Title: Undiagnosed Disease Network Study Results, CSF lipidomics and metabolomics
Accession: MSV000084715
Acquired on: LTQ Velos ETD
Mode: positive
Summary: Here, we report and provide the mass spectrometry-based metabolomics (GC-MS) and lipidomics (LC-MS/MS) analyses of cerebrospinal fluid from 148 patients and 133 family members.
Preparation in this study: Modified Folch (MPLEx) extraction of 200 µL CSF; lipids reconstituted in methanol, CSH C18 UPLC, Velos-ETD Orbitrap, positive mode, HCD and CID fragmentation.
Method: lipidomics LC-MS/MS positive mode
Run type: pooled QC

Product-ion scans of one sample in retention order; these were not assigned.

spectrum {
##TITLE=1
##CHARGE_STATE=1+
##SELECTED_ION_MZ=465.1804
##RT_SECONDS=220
#Peak m/z,height
433.1068,1000
387.1363,597
409.0406,554
331.0876,39
377.0727,29
447.2150,27
}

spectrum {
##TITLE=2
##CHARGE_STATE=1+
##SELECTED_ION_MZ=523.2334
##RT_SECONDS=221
#Peak m/z,height
523.2257,1000
465.1727,581
505.2933,252
463.2094,212
506.2423,95
487.1644,58
211.1873,50
467.1351,48
443.1579,48
504.4247,46
403.2633,38
461.2320,37
434.8965,36
517.6116,35
295.2285,34
349.2158,31
479.2860,31
452.8590,31
491.3665,31
514.1735,30
405.3131,29
458.9409,28
393.3659,26
447.3840,25
419.3735,25
514.8652,24
425.3037,24
474.9434,24
307.0929,22
450.1891,21
495.0289,20
449.3905,20
281.0583,20
365.1218,20
488.2502,19
423.2192,18
}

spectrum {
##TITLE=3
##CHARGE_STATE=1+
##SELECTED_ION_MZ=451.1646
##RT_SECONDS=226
#Peak m/z,height
395.0734,1000
387.1752,523
433.1470,485
451.1711,50
331.2045,40
377.0678,28
}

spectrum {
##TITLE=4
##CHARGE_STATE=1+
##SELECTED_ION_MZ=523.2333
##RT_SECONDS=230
#Peak m/z,height
465.1872,1000
505.3139,188
463.0646,145
466.0509,61
506.3006,54
393.1953,40
407.3839,37
211.2195,32
451.2902,31
279.1953,30
515.0981,29
485.1195,28
239.1751,27
295.2295,26
434.2986,25
403.4167,23
357.0538,23
435.1723,23
460.0975,22
257.1105,21
447.1906,21
327.3574,21
339.0345,20
}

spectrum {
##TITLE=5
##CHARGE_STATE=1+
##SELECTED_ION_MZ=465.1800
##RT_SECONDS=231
#Peak m/z,height
433.1389,1000
387.1913,649
409.1240,368
331.0968,41
433.7927,25
377.0616,25
408.2503,24
}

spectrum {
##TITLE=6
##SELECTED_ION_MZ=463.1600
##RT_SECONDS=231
#Peak m/z,height
407.1022,1000
351.0394,193
275.0082,172
}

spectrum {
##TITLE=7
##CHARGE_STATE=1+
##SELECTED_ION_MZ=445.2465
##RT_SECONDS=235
#Peak m/z,height
428.3200,1000
427.3093,790
194.1216,147
429.1434,136
271.1499,115
387.1958,107
409.2211,88
385.2797,78
426.3237,75
439.5103,49
399.3488,48
255.0843,45
386.3552,43
403.1574,37
357.2991,36
315.1006,34
401.3063,33
355.2906,32
369.2235,31
284.9452,30
360.1420,30
326.7863,28
417.3786,27
410.2748,26
363.0201,25
415.2300,25
413.1957,24
421.8326,23
177.1552,22
436.7162,21
329.1640,21
}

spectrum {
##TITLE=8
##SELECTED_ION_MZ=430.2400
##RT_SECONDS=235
#Peak m/z,height
216.1232,1000
430.2441,566
123.1169,145
176.0919,52
242.1390,39
159.0654,33
298.2014,28
115.0389,24
}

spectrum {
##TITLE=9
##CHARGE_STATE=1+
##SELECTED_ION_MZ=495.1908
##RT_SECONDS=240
#Peak m/z,height
439.1262,1000
369.1837,146
313.1084,23
440.0627,23
}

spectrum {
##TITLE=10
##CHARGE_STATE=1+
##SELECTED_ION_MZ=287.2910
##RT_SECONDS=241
#Peak m/z,height
147.0519,1000
128.0642,133
104.0511,106
269.0992,88
201.1191,34
202.1387,25
}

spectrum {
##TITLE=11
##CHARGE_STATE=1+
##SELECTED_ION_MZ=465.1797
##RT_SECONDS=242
#Peak m/z,height
433.1786,1000
387.2115,647
409.1293,427
331.1819,41
433.8254,40
377.1137,29
408.3509,21
}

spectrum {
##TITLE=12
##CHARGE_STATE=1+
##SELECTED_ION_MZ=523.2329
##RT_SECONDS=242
#Peak m/z,height
465.2648,1000
463.1786,122
506.3023,106
505.3680,105
514.8738,58
449.0176,46
487.2806,23
276.1230,21
434.8811,20
}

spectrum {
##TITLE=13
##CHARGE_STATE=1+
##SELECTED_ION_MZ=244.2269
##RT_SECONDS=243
#Peak m/z,height
244.2236,1000
100.0788,513
226.2013,441
227.2870,206
167.1743,32
212.1292,21
200.0822,18
104.1294,16
187.1050,13
86.1104,13
135.1752,11
}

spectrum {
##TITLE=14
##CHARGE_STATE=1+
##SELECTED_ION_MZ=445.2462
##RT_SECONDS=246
#Peak m/z,height
428.3350,1000
427.2872,550
429.1071,139
315.0948,39
385.2459,22
413.2440,22
325.2509,21
436.9356,20
}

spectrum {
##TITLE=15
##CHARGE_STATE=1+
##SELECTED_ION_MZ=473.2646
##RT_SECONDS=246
#Peak m/z,height
467.3737,1000
425.4500,381
455.4043,76
427.3752,61
409.1604,60
468.4128,42
456.1945,34
353.0706,34
315.2494,27
359.0459,26
420.0777,26
329.1408,24
335.2136,24
413.2447,23
360.3113,22
372.3061,21
438.2245,21
441.2585,20
}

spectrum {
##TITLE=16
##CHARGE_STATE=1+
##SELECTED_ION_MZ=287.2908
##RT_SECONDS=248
#Peak m/z,height
147.0849,1000
287.2898,786
128.0739,130
104.0686,106
269.1504,95
227.1836,20
}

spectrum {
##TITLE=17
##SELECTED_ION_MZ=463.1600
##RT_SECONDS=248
#Peak m/z,height
407.1024,1000
463.1663,348
351.0397,206
275.0084,135
}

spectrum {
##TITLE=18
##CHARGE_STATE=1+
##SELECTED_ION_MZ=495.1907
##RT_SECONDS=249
#Peak m/z,height
439.1059,1000
369.1873,154
439.7230,40
}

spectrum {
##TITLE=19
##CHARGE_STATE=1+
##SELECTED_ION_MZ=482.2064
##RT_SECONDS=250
#Peak m/z,height
465.1729,1000
464.4429,144
440.2560,77
425.1240,43
463.4105,41
422.0067,31
472.8543,26
}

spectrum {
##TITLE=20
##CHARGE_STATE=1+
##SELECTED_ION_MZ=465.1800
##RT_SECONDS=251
#Peak m/z,height
433.1496,1000
387.1748,618
409.0928,447
331.1652,39
377.1293,24
}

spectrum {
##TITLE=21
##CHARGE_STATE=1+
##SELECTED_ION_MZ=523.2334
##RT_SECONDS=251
#Peak m/z,height
465.2445,1000
463.2625,88
504.9277,68
487.1614,26
247.2619,26
477.4087,21
}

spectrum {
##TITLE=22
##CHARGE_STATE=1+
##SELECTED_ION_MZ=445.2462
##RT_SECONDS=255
#Peak m/z,height
428.2757,1000
427.4038,744
429.1471,554
409.3400,162
387.3166,148
401.4400,129
385.2372,125
407.2657,108
399.2531,107
357.1827,102
253.0950,97
384.4531,84
398.3693,82
333.1353,81
313.1908,74
343.1645,73
341.4143,68
386.1771,64
396.1909,58
395.3901,57
429.7995,55
415.1993,53
403.1791,50
315.1120,49
413.4010,45
436.8799,43
375.1435,36
168.9339,36
177.0708,36
417.2365,34
251.3162,33
183.0252,33
323.1678,33
319.3570,32
259.1856,31
243.2985,31
}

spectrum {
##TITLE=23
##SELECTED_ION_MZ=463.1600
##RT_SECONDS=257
#Peak m/z,height
407.1023,1000
463.1652,283
351.0396,224
275.0083,136
}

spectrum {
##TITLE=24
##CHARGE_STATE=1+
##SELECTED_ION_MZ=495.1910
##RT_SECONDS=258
#Peak m/z,height
439.0880,1000
369.1913,146
}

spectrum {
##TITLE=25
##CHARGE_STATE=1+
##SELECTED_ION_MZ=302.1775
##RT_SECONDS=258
#Peak m/z,height
158.0943,1000
284.2467,49
285.2051,36
145.1580,23
283.2137,22
}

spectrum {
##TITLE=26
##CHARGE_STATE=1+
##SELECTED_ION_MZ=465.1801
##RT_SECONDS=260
#Peak m/z,height
433.1480,1000
387.2127,651
409.1118,463
331.1549,38
433.7842,28
377.0965,25
408.2640,23
}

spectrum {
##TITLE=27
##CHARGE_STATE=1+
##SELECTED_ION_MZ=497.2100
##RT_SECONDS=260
#Peak m/z,height
245.0941,1000
401.2095,449
197.0576,445
301.1567,295
189.0314,239
97.0048,180
241.0629,132
440.1322,109
419.2195,105
370.1866,97
447.1705,92
167.0469,72
149.0364,58
391.1078,57
441.1343,53
314.1234,49
371.1892,44
181.0262,35
101.0596,32
409.1171,31
117.0102,29
369.1828,26
313.1210,25
439.1288,24
}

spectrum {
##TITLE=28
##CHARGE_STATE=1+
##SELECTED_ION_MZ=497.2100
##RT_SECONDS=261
#Peak m/z,height
419.2124,1000
465.1811,550
401.2331,424
479.2234,279
447.1689,227
440.1534,129
441.1589,126
197.0875,124
454.9800,42
439.1092,35
419.8958,26
301.2794,25
371.2350,24
370.3294,20
}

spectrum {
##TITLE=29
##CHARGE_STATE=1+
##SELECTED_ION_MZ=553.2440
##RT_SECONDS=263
#Peak m/z,height
495.2859,1000
465.2444,145
535.3339,121
544.8045,93
466.2721,77
493.1642,46
534.3256,42
496.1973,34
517.2745,29
506.0167,22
409.2932,21
}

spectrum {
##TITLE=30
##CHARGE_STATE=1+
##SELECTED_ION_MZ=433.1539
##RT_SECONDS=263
#Peak m/z,height
377.1110,1000
321.0908,221
347.1088,56
396.3292,48
414.3038,39
147.0499,26
415.3435,26
397.3451,22
388.2864,20
}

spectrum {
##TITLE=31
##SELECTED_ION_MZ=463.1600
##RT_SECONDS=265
#Peak m/z,height
407.1022,1000
463.1652,258
351.0396,173
275.0083,83
}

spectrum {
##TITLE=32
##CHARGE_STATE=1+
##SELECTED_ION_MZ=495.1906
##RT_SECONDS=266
#Peak m/z,height
439.1238,1000
369.1492,152
}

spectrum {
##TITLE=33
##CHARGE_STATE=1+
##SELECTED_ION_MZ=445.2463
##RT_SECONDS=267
#Peak m/z,height
429.1863,1000
428.3183,927
427.3316,844
385.2348,679
387.2799,425
436.8820,388
410.2520,331
346.9670,224
357.2853,223
341.0230,219
276.3465,218
413.1911,217
333.1422,217
409.4954,205
255.2000,203
401.3852,178
417.4155,178
259.2520,176
271.3387,173
355.3120,168
367.8657,132
337.3535,124
169.1795,123
253.1037,106
312.1740,103
239.2584,102
326.2213,97
292.0968,89
230.2444,87
206.1097,87
370.2676,83
123.0962,82
371.0820,81
233.1096,77
174.2014,75
274.2764,74
}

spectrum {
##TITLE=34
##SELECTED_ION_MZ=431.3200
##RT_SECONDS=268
#Peak m/z,height
395.2947,1000
431.3160,844
413.3055,444
367.2997,242
377.2843,239
97.0646,197
269.1902,141
177.1276,124
297.2218,108
317.2478,50
271.2065,39
237.1851,32
109.1012,31
215.1432,27
163.1120,27
125.0598,26
219.1747,22
229.1593,21
299.2374,21
}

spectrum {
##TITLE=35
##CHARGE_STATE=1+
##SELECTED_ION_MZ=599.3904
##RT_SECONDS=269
#Peak m/z,height
298.1656,1000
184.1430,620
499.3633,527
216.1213,411
385.2642,251
467.3809,219
302.1767,189
459.2572,57
581.3143,47
166.1521,45
159.0508,32
539.2700,30
416.1596,26
202.0973,26
}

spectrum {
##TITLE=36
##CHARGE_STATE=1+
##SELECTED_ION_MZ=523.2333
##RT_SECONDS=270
#Peak m/z,height
465.2354,1000
463.2363,73
505.2933,55
335.2957,27
332.1830,26
466.1345,25
419.3314,20
}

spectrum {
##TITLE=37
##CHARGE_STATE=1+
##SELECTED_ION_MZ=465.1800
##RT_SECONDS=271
#Peak m/z,height
433.1963,1000
387.1813,664
409.1290,289
331.1757,44
377.1115,25
387.8318,25
}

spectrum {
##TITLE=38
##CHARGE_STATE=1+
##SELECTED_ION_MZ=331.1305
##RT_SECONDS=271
#Peak m/z,height
275.0582,1000
174.9912,719
231.0938,430
227.0152,96
83.1017,95
313.2017,87
181.0322,81
101.0733,52
303.2619,47
}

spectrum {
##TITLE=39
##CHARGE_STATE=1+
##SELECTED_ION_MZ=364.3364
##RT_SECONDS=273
#Peak m/z,height
206.1115,1000
164.1232,637
304.3158,612
224.1446,575
205.1054,532
207.1176,243
303.3094,232
163.1171,213
192.1182,79
192.0961,72
134.0905,60
191.1120,52
133.0841,41
346.3287,39
332.3105,36
164.1015,36
364.3372,34
345.3214,34
204.0993,30
225.1497,27
165.1286,24
163.0952,23
191.0898,21
174.0854,21
223.1381,21
}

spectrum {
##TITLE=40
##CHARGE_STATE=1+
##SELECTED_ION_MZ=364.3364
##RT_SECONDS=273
#Peak m/z,height
332.3185,1000
224.1640,981
331.3486,473
304.3299,266
345.3328,176
346.3364,166
303.3111,119
206.1378,97
205.1228,65
223.2446,63
225.0991,62
344.3906,35
}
